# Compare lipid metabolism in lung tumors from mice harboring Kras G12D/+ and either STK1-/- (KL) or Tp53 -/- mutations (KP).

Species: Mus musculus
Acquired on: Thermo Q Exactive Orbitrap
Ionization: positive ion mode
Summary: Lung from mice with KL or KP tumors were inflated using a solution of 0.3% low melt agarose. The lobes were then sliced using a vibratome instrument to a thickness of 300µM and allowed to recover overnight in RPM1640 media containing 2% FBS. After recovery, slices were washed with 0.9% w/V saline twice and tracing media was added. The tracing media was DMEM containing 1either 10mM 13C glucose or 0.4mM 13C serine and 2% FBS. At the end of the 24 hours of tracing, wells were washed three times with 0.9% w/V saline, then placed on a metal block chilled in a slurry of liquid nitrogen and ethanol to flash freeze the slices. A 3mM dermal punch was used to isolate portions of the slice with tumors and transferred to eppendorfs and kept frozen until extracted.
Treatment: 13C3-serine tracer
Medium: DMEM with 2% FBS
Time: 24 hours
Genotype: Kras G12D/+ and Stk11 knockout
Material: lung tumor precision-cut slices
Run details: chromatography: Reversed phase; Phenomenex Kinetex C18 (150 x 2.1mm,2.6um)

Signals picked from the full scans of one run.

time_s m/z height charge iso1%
89 348.070 1.9e6 1 24
89 345.087 1.4e6 1 23
90 586.169 9.9e5 1 36
91 496.209 2.2e6 1 18
91 518.191 1.5e6 1 22
91 737.285 1.2e6 1 28
91 499.187 4.5e6 1 16
91 370.175 4.3e6 1 11
91 354.169 9.1e5 1 16
91 262.981 5.9e5 - -
92 344.984 8.3e5 - -
92 300.150 6.1e5 - -
93 350.228 1.2e6 1 17
94 299.157 1.3e6 - -
95 453.967 7.3e5 - -
95 285.065 6.6e5 - -
95 341.028 4.0e6 - -
95 398.987 2.9e6 1 9
95 456.945 1.9e6 1 11
95 514.904 1.0e6 - -
95 396.009 7.7e5 - -
96 428.699 1.5e6 - -
96 343.025 1.5e6 - -
96 574.859 1.2e6 - -
96 572.862 8.3e5 - -
96 518.898 6.6e5 - -
96 455.964 6.5e5 - -
97 374.734 2.2e6 - -
97 312.782 1.2e6 - -
97 576.856 8.3e5 - -
97 632.818 7.1e5 - -
97 343.861 5.9e5 - -
97 256.821 4.5e6 - -
97 432.693 2.9e6 - -
97 490.652 2.2e6 - -
97 314.779 2.1e6 - -
97 486.658 7.4e5 - -
97 460.939 6.9e5 - -
97 345.858 6.0e5 - -
98 254.824 3.2e6 - -
